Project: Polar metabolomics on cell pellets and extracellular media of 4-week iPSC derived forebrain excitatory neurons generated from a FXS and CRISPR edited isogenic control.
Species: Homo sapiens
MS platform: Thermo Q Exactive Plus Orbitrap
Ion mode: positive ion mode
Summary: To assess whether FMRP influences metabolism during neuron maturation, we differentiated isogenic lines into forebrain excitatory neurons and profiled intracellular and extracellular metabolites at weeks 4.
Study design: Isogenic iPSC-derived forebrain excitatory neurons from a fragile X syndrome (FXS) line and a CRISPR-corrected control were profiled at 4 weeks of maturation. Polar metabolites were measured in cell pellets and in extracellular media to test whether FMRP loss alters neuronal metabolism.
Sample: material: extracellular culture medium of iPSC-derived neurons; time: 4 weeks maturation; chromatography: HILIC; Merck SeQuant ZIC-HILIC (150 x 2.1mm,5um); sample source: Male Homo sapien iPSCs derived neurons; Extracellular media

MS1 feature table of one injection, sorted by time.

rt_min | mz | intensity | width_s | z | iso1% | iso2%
12.55 | 187.108 | 7.9e4 | 77 | - | - | -
12.55 | 402.164 | 5.2e4 | 20 | - | - | -
12.55 | 107.071 | 5.0e4 | 19 | - | - | -
12.55 | 385.028 | 4.8e4 | 22 | - | - | -
12.55 | 167.154 | 4.6e4 | 45 | - | - | -
12.55 | 178.098 | 4.4e4 | 32 | - | - | -
12.55 | 164.107 | 4.1e4 | 22 | - | - | -
12.55 | 112.089 | 3.4e4 | 14 | - | - | -
12.57 | 368.221 | 5.2e5 | 19 | - | - | -
12.57 | 250.051 | 5.2e5 | 25 | - | - | -
12.57 | 112.076 | 2.4e5 | 32 | - | - | -
12.57 | 582.273 | 1.9e5 | 25 | - | - | -
12.57 | 101.108 | 1.5e5 | 25 | - | - | -
12.57 | 82.066 | 1.1e5 | 39 | - | - | -
12.57 | 601.286 | 6.3e4 | 16 | - | - | -
12.57 | 225.052 | 6.2e4 | 27 | - | - | -
12.57 | 393.139 | 5.5e4 | 6 | - | - | -
12.57 | 85.065 | 5.0e4 | 10 | - | - | -
12.57 | 315.200 | 4.9e4 | 10 | - | - | -
12.57 | 213.094 | 4.7e4 | 49 | - | - | -
12.57 | 389.013 | 4.6e4 | 20 | - | - | -
12.57 | 423.183 | 4.1e4 | 9 | - | - | -
12.57 | 154.061 | 3.9e4 | 10 | - | - | -
12.57 | 83.050 | 3.8e4 | 13 | - | - | -
12.57 | 165.113 | 3.3e4 | 9 | - | - | -
12.60 | 413.164 | 1.2e5 | 14 | - | - | -
12.60 | 313.176 | 4.6e4 | 40 | - | - | -
12.60 | 375.138 | 4.3e4 | 16 | - | - | -
12.62 | 159.100 | 5.1e4 | 26 | - | - | -
12.62 | 97.065 | 5.1e4 | 22 | - | - | -
12.62 | 285.069 | 4.5e4 | 13 | - | - | -
12.62 | 126.076 | 3.5e4 | 23 | - | - | -
12.65 | 251.135 | 1.9e5 | 26 | - | - | -
12.65 | 399.156 | 7.6e4 | 22 | - | - | -
12.65 | 133.101 | 3.5e4 | 14 | - | - | -
12.67 | 297.041 | 8.7e4 | 36 | - | - | -
12.67 | 363.046 | 5.8e4 | 27 | - | - | -
12.67 | 212.084 | 4.9e4 | 10 | - | - | -
12.67 | 389.345 | 3.6e4 | 9 | - | - | -
12.70 | 128.071 | 6.4e5 | 39 | - | - | -
12.70 | 208.170 | 5.3e4 | 110 | - | - | -
12.70 | 481.017 | 4.3e4 | 14 | - | - | -
12.70 | 182.024 | 3.6e4 | 13 | - | - | -
12.72 | 263.146 | 1.5e5 | 59 | - | - | -
12.72 | 99.092 | 1.5e5 | 55 | - | - | -
12.72 | 291.640 | 1.3e5 | 10 | - | - | -
12.72 | 271.143 | 8.7e4 | 33 | - | - | -
12.72 | 314.269 | 4.0e4 | 10 | - | - | -
12.74 | 121.076 | 5.7e4 | 23 | - | - | -
12.74 | 186.149 | 5.6e4 | 153 | - | - | -
12.74 | 113.060 | 4.6e4 | 13 | - | - | -
12.74 | 333.018 | 4.2e4 | 12 | - | - | -
12.77 | 94.046 | 5.1e4 | 13 | - | - | -
12.77 | 142.098 | 4.9e4 | 29 | - | - | -
12.77 | 200.165 | 4.8e4 | 67 | - | - | -
12.77 | 192.138 | 4.7e4 | 42 | - | - | -
12.77 | 311.269 | 4.2e4 | 10 | - | - | -
12.77 | 200.237 | 4.1e4 | 23 | - | - | -
12.77 | 216.123 | 3.6e4 | 12 | - | - | -
12.79 | 209.154 | 5.3e4 | 9 | - | - | -
12.79 | 232.170 | 4.4e4 | 13 | - | - | -
12.79 | 222.921 | 4.4e4 | 13 | - | - | -
12.79 | 173.165 | 4.0e4 | 48 | - | - | -
12.79 | 157.170 | 4.0e4 | 13 | - | - | -
12.79 | 228.171 | 3.1e4 | 13 | - | - | -
12.82 | 104.071 | 5.1e5 | 36 | - | - | -
12.84 | 195.088 | 6.0e4 | 23 | - | - | -
12.84 | 74.095 | 5.8e4 | 25 | - | - | -
12.84 | 133.076 | 5.0e4 | 128 | - | - | -
12.84 | 120.102 | 4.6e4 | 20 | - | - | -
12.84 | 262.907 | 4.6e4 | 20 | - | - | -
12.84 | 185.165 | 4.2e4 | 9 | - | - | -
12.84 | 158.922 | 3.5e4 | 17 | - | - | -
12.86 | 242.907 | 6.0e4 | 14 | - | - | -
12.86 | 159.100 | 4.1e4 | 30 | - | - | -
12.86 | 151.035 | 4.1e4 | 16 | - | - | -
12.86 | 286.958 | 3.9e4 | 22 | - | - | -
12.89 | 75.094 | 5.4e4 | 40 | - | - | -
12.89 | 215.158 | 4.9e4 | 126 | - | - | -
12.89 | 209.165 | 3.9e4 | 10 | - | - | -
12.91 | 112.040 | 6.9e4 | 10 | - | - | -
12.91 | 200.128 | 4.9e4 | 52 | - | - | -
12.91 | 375.937 | 4.3e4 | 23 | - | - | -
12.94 | 284.961 | 5.1e4 | 29 | - | - | -
12.94 | 162.929 | 5.0e4 | 13 | - | - | -
12.94 | 157.989 | 4.6e4 | 13 | - | - | -
12.96 | 139.018 | 6.4e5 | 49 | - | - | -
12.96 | 123.081 | 5.6e4 | 35 | - | - | -
12.96 | 75.058 | 5.5e4 | 14 | - | - | -
12.96 | 153.091 | 4.9e4 | 35 | - | - | -
12.96 | 85.040 | 4.6e4 | 17 | - | - | -
12.96 | 113.110 | 4.3e4 | 13 | - | - | -
12.96 | 253.096 | 3.8e4 | 13 | - | - | -
12.98 | 175.127 | 4.6e5 | 25 | - | - | -
12.98 | 396.228 | 1.8e5 | 25 | - | - | -
12.98 | 175.134 | 1.5e5 | 12 | - | - | -
12.98 | 175.106 | 1.3e5 | 17 | - | - | -
12.98 | 276.074 | 6.6e4 | 25 | - | - | -
12.98 | 212.165 | 5.3e4 | 29 | - | - | -
12.98 | 75.064 | 4.8e4 | 33 | - | - | -
12.98 | 178.036 | 4.4e4 | 12 | - | - | -
12.98 | 192.102 | 4.2e4 | 49 | - | - | -
12.98 | 230.175 | 3.6e4 | 16 | - | - | -
13.01 | 453.343 | 7.4e4 | 98 | - | - | -
13.01 | 117.139 | 5.6e4 | 65 | - | - | -
13.01 | 128.144 | 5.5e4 | 227 | - | - | -
13.01 | 181.122 | 4.5e4 | 56 | - | - | -
13.01 | 238.180 | 4.2e4 | 54 | - | - | -
13.01 | 121.084 | 4.0e4 | 23 | - | - | -
13.03 | 130.098 | 7.2e5 | 23 | 1 | 6 | -
13.03 | 70.066 | 5.0e5 | 10 | - | - | -
13.03 | 238.115 | 2.5e5 | 22 | - | - | -
13.03 | 157.109 | 1.1e5 | 23 | - | - | -
13.03 | 254.092 | 9.9e4 | 22 | - | - | -
13.03 | 339.042 | 9.2e4 | 19 | - | - | -
13.03 | 168.066 | 5.6e4 | 171 | - | - | -
13.03 | 105.070 | 5.5e4 | 119 | - | - | -
13.03 | 170.081 | 5.2e4 | 14 | - | - | -
13.03 | 221.074 | 5.1e4 | 98 | - | - | -
13.03 | 198.128 | 4.7e4 | 55 | - | - | -
13.03 | 164.070 | 4.2e4 | 16 | - | - | -
13.03 | 173.092 | 4.1e4 | 29 | - | - | -
13.06 | 158.093 | 6.5e5 | 25 | - | - | -
13.06 | 219.109 | 6.4e5 | 20 | 1 | 9 | -
13.06 | 349.231 | 2.4e5 | 13 | - | - | -
13.06 | 371.212 | 2.2e5 | 14 | - | - | -
13.06 | 237.081 | 2.1e5 | 22 | - | - | -
13.06 | 213.075 | 1.8e5 | 19 | - | - | -
13.06 | 317.060 | 1.4e5 | 20 | - | - | -
13.06 | 180.136 | 1.3e5 | 19 | - | - | -
13.06 | 114.103 | 8.8e4 | 17 | - | - | -
13.06 | 317.047 | 6.1e4 | 30 | - | - | -
13.06 | 295.078 | 5.5e4 | 19 | - | - | -
13.06 | 183.113 | 5.5e4 | 29 | - | - | -
13.06 | 131.129 | 5.5e4 | 10 | - | - | -
13.06 | 193.108 | 4.5e4 | 32 | - | - | -
13.06 | 137.107 | 4.5e4 | 33 | - | - | -
13.06 | 182.136 | 4.2e4 | 14 | - | - | -
13.06 | 371.201 | 3.8e4 | 7 | - | - | -
13.08 | 175.113 | 4.3e5 | 16 | - | - | -
13.08 | 179.090 | 2.0e5 | 22 | - | - | -
13.08 | 241.065 | 1.5e5 | 20 | - | - | -
13.08 | 393.194 | 1.3e5 | 12 | - | - | -
13.08 | 259.075 | 1.3e5 | 22 | - | - | -
13.08 | 235.057 | 1.2e5 | 22 | - | - | -
13.08 | 175.098 | 9.8e4 | 17 | - | - | -
13.08 | 325.047 | 9.0e4 | 22 | - | - | -
13.08 | 203.121 | 8.7e4 | 23 | - | - | -
13.08 | 74.095 | 6.8e4 | 26 | - | - | -
13.08 | 167.107 | 5.7e4 | 64 | - | - | -
13.08 | 339.030 | 5.5e4 | 9 | - | - | -
13.08 | 150.027 | 4.6e4 | 36 | - | - | -
13.11 | 415.176 | 7.6e4 | 10 | - | - | -
13.11 | 383.217 | 4.7e4 | 120 | - | - | -
13.13 | 167.118 | 5.6e4 | 13 | - | - | -
13.13 | 343.045 | 5.1e4 | 19 | - | - | -
13.13 | 241.180 | 4.3e4 | 33 | - | - | -
13.15 | 175.136 | 1.0e5 | 12 | - | - | -
13.15 | 127.123 | 5.6e4 | 148 | - | - | -
13.15 | 216.123 | 4.9e4 | 38 | - | - | -
13.15 | 209.154 | 4.5e4 | 19 | - | - | -
13.15 | 226.180 | 4.5e4 | 43 | - | - | -
13.18 | 175.045 | 5.8e4 | 12 | - | - | -
13.20 | 70.066 | 5.0e5 | 7 | - | - | -
13.20 | 277.073 | 9.8e4 | 23 | - | - | -
13.20 | 284.961 | 5.4e4 | 17 | - | - | -
13.20 | 198.001 | 3.3e4 | 10 | - | - | -
13.23 | 314.269 | 4.8e4 | 52 | - | - | -
13.23 | 142.098 | 4.4e4 | 16 | - | - | -
13.23 | 290.269 | 4.3e4 | 26 | - | - | -
13.23 | 75.058 | 3.7e4 | 25 | - | - | -
13.23 | 123.117 | 3.3e4 | 16 | - | - | -
13.25 | 180.904 | 6.9e4 | 178 | - | - | -
13.25 | 178.098 | 4.0e4 | 19 | - | - | -
13.27 | 151.035 | 6.3e4 | 55 | - | - | -
13.27 | 97.065 | 4.4e4 | 30 | - | - | -
13.27 | 115.076 | 4.4e4 | 19 | - | - | -
13.27 | 140.959 | 3.7e4 | 17 | - | - | -
13.30 | 71.069 | 5.6e4 | 35 | - | - | -
13.30 | 133.101 | 4.2e4 | 68 | - | - | -
13.30 | 392.288 | 3.7e4 | 13 | - | - | -
13.32 | 113.060 | 5.6e4 | 36 | - | - | -
13.32 | 164.093 | 4.3e4 | 74 | - | - | -
13.32 | 150.055 | 3.7e4 | 19 | - | - | -
13.35 | 185.165 | 5.5e4 | 25 | - | - | -
13.35 | 183.113 | 4.2e4 | 16 | - | - | -
13.35 | 167.154 | 4.1e4 | 33 | - | - | -
13.37 | 239.932 | 4.4e4 | 17 | - | - | -
13.39 | 203.007 | 1.5e5 | 126 | - | - | -
13.39 | 165.102 | 4.8e4 | 32 | - | - | -
13.42 | 139.018 | 6.6e5 | 14 | 1 | 7 | -
13.42 | 242.907 | 6.8e4 | 107 | - | - | -
13.42 | 160.901 | 4.7e4 | 51 | - | - | -
13.42 | 75.064 | 4.4e4 | 64 | - | - | -
13.42 | 150.066 | 4.2e4 | 17 | - | - | -
13.42 | 142.061 | 4.0e4 | 10 | - | - | -
13.42 | 198.149 | 3.8e4 | 32 | - | - | -
13.44 | 145.934 | 5.5e4 | 215 | - | - | -
13.44 | 212.106 | 4.2e4 | 29 | - | - | -
13.44 | 110.097 | 4.1e4 | 23 | - | - | -
